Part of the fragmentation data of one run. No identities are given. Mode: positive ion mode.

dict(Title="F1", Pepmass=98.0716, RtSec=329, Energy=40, ms2=[
    (54.1182,854),
    (54.4062,999),
    (74.8737,763),
    (89.8097,808)
])

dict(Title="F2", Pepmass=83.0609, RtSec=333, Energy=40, ms2=[
    (63.5496,999)
])

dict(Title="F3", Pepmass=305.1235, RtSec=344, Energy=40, ms2=[
    (60.9952,174),
    (106.1218,154),
    (217.2326,999),
    (226.1900,189),
    (290.1730,182),
    (305.1233,742)
])

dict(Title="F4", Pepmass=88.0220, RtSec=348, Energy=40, ms2=[
    (58.9957,387),
    (61.0113,162),
    (70.0659,74),
    (88.0221,999)
])

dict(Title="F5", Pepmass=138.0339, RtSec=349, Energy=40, ms2=[
    (61.0023,149),
    (62.0149,35),
    (90.0005,42),
    (91.0258,999),
    (121.1012,62),
    (138.0338,191)
])

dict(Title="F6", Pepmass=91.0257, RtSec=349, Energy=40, ms2=[
    (59.2991,171),
    (61.0025,439),
    (62.0147,268),
    (63.4899,205),
    (69.8142,207),
    (72.4536,185),
    (91.0256,999)
])

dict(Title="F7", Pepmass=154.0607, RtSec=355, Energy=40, ms2=[
    (51.2921,140),
    (57.1059,122),
    (59.0600,122),
    (59.1518,135),
    (78.6064,126),
    (88.3579,138),
    (96.7547,134),
    (147.1077,151),
    (151.4163,117),
    (154.0610,999)
])

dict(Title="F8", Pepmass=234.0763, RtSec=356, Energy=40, ms2=[
    (112.0732,316),
    (131.8352,253),
    (144.9930,733),
    (186.9343,306),
    (234.0765,999)
])

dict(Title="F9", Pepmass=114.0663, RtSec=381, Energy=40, ms2=[
    (62.3597,126),
    (62.6560,119),
    (72.5106,110),
    (80.1423,119),
    (84.4514,136),
    (110.2540,112),
    (114.0664,999)
])

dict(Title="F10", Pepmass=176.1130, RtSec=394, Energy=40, ms2=[
    (62.0224,50),
    (111.0813,126),
    (129.1047,999),
    (133.8404,52)
])

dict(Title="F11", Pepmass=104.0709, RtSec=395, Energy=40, ms2=[
    (52.5182,826),
    (57.8058,807),
    (60.8517,792),
    (64.2543,804),
    (88.3545,999)
])

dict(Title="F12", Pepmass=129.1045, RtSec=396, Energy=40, ms2=[
    (57.0526,26),
    (67.0030,16),
    (98.0780,54),
    (100.0938,67),
    (101.0695,58),
    (111.0814,391),
    (129.1047,999)
])

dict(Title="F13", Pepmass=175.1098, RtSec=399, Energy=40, ms2=[
    (72.0819,382),
    (128.1014,999),
    (133.8457,282),
    (157.0790,318),
    (169.9620,300)
])

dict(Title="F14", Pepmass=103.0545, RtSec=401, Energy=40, ms2=[
    (53.0394,166),
    (76.0490,99),
    (95.0498,520),
    (103.0546,999)
])

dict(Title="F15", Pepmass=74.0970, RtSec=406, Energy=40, ms2=[
    (51.2917,29),
    (58.8647,26),
    (74.0971,999)
])

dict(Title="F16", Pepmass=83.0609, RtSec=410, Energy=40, ms2=[
    (51.8169,999),
    (61.6952,879),
    (68.8630,969),
    (81.0748,958)
])

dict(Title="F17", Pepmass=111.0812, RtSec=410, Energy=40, ms2=[
    (57.0527,151),
    (101.0696,362),
    (111.0813,999)
])

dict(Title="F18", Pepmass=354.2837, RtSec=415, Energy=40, ms2=[
    (65.9180,688),
    (226.1995,999),
    (300.0770,796),
    (312.9250,807),
    (345.1042,901)
])

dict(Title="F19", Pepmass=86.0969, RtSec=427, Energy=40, ms2=[
    (56.6219,576),
    (60.9420,559),
    (80.5141,565),
    (80.7170,528),
    (86.0969,999)
])

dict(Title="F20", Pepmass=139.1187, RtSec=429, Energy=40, ms2=[
    (53.7204,113),
    (69.8109,117),
    (92.1108,999),
    (98.8877,120),
    (100.5281,162),
    (115.4055,128)
])

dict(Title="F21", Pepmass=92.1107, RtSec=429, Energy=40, ms2=[
    (58.1075,731),
    (62.6574,825),
    (82.1718,823),
    (88.3577,756),
    (92.1107,999)
])

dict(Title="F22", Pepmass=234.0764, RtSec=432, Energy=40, ms2=[
    (112.0736,200),
    (144.9929,699),
    (157.0814,184),
    (226.1977,217),
    (234.0777,999)
])

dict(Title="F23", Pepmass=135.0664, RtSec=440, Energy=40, ms2=[
    (59.0602,48),
    (74.0330,51),
    (88.0583,999),
    (135.0665,135)
])

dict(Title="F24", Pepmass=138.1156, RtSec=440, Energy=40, ms2=[
    (65.9942,99),
    (66.9682,111),
    (91.1076,999),
    (91.1134,168),
    (92.1106,137)
])

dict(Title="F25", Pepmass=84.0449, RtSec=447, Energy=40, ms2=[
    (51.2904,854),
    (52.1258,829),
    (56.0502,999),
    (67.0147,717),
    (84.0448,955)
])

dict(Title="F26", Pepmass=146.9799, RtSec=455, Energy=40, ms2=[
    (59.8263,254),
    (64.9281,419),
    (74.9546,258),
    (100.5296,241),
    (109.4356,224),
    (123.7449,254),
    (123.9646,999),
    (131.3964,250)
])

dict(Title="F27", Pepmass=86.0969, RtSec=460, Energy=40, ms2=[
    (51.8444,331),
    (62.6559,427),
    (70.0739,999),
    (74.5381,328)
])

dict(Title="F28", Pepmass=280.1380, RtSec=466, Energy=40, ms2=[
    (128.1517,999),
    (137.8426,869),
    (157.9453,953)
])

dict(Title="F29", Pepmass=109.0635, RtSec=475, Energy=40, ms2=[
    (53.2977,92),
    (60.0573,460),
    (63.0180,999),
    (63.2011,83),
    (78.2706,91),
    (95.9508,97)
])

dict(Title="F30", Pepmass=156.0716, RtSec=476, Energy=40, ms2=[
    (60.0573,999),
    (63.0181,562),
    (77.0279,49),
    (78.0677,68),
    (91.0404,97),
    (107.0657,201),
    (109.0637,908),
    (138.0485,561),
    (156.0722,156)
])

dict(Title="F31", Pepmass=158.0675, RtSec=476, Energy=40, ms2=[
    (58.0658,999),
    (60.0572,674),
    (90.9611,316),
    (118.0235,354),
    (133.8465,403),
    (140.0437,393)
])

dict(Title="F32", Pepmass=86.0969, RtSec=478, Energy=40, ms2=[
    (52.0878,101),
    (52.0936,98),
    (70.0658,999),
    (84.3633,122)
])

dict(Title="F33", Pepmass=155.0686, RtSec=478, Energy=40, ms2=[
    (59.0540,799),
    (59.0603,511),
    (60.0574,496),
    (62.0147,338),
    (63.0182,721),
    (108.0598,999),
    (108.0673,320),
    (137.0451,664),
    (138.0486,256),
    (155.0687,186)
])

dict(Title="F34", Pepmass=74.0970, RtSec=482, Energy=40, ms2=[
    (54.7061,29),
    (56.3777,27),
    (61.2965,24),
    (65.5896,28),
    (65.9841,27),
    (74.0971,999)
])

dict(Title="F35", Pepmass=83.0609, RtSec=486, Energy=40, ms2=[
    (54.6385,964),
    (58.0955,835),
    (69.8133,826),
    (74.4034,999),
    (78.2699,858),
    (80.0977,803)
])

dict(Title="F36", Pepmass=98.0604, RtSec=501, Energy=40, ms2=[
    (70.0658,999),
    (74.7999,493),
    (98.0602,800)
])

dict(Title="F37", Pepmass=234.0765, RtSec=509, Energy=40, ms2=[
    (62.6576,185),
    (79.5002,171),
    (129.6147,148),
    (140.6040,213),
    (144.9930,999),
    (186.9374,182),
    (218.7308,907),
    (234.0768,745)
])

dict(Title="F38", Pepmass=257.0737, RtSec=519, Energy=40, ms2=[
    (54.2898,72),
    (56.5485,80),
    (93.4612,68),
    (100.5294,75),
    (115.8432,64),
    (116.0079,66),
    (220.6375,168),
    (257.0735,999)
])

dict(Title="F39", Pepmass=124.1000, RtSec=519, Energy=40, ms2=[
    (59.0683,251),
    (77.0918,999)
])

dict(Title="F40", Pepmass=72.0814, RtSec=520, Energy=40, ms2=[
    (53.0392,41),
    (55.0550,999),
    (56.0503,62),
    (57.0580,285),
    (72.0814,591)
])

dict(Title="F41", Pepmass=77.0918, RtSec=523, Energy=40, ms2=[
    (59.0684,999),
    (61.0651,226),
    (77.0918,527)
])

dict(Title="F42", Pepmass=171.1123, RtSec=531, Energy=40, ms2=[
    (54.8815,209),
    (72.0449,259),
    (108.4507,215),
    (171.1124,999)
])

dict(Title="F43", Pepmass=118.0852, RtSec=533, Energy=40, ms2=[
    (55.0550,210),
    (72.0814,999)
])

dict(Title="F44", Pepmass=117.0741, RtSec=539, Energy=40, ms2=[
    (70.0657,124),
    (71.0629,191),
    (71.0691,999),
    (89.9598,83),
    (117.0742,286)
])

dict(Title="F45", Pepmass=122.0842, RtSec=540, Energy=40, ms2=[
    (75.0762,999),
    (122.0845,176)
])

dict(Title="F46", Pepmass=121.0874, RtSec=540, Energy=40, ms2=[
    (74.0791,999),
    (121.0876,176)
])

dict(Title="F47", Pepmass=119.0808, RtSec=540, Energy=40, ms2=[
    (72.0725,999),
    (73.0846,44),
    (119.0808,159)
])

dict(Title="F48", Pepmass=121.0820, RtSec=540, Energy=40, ms2=[
    (74.0791,999)
])

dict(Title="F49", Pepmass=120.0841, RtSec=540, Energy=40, ms2=[
    (73.0758,999),
    (74.0791,153),
    (120.0842,164)
])

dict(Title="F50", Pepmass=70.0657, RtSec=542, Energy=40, ms2=[
    (62.6560,10),
    (68.0502,13),
    (70.0657,999)
])

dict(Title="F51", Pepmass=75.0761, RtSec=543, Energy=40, ms2=[
    (73.0606,15),
    (75.0762,999)
])

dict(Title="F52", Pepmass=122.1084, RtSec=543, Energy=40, ms2=[
    (75.0762,999)
])

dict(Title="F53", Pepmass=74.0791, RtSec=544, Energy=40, ms2=[
    (72.0637,21),
    (74.0792,999)
])

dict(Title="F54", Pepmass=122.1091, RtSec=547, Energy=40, ms2=[
    (75.0761,999)
])

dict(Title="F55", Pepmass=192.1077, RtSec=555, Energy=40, ms2=[
    (98.0781,606),
    (101.0697,244),
    (114.0729,63),
    (127.0759,241),
    (130.0675,309),
    (145.0995,999),
    (156.0745,143),
    (174.0848,683),
    (192.1083,110)
])

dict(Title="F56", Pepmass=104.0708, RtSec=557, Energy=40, ms2=[
    (57.0344,835),
    (79.9178,787),
    (82.0931,904),
    (90.0356,999)
])

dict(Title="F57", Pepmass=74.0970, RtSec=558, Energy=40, ms2=[
    (62.2208,27),
    (64.0270,26),
    (66.8830,27),
    (74.0971,999)
])

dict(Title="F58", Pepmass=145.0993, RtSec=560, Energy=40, ms2=[
    (70.0560,64),
    (98.0781,999),
    (114.0727,93),
    (127.0760,363),
    (145.0994,640)
])

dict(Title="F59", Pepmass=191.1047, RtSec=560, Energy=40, ms2=[
    (126.8981,516),
    (131.1156,530),
    (144.0952,830),
    (173.0814,999)
])

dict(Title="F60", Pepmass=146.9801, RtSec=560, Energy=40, ms2=[
    (64.9280,133),
    (65.0394,257),
    (91.0547,542),
    (119.0494,999),
    (123.9645,401)
])

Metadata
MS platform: Thermo Q Exactive Orbitrap
This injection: run type: medium control; material: DMEM with 10% fetal bovine serum; group: +DON; chromatography: HILIC; SeQuant ZIC-pHILIC 5um polymer, 150x2.1mm
Data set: Identifying a tryptophan derivative in hydrogen peroxide-treated cell culture medium
Repository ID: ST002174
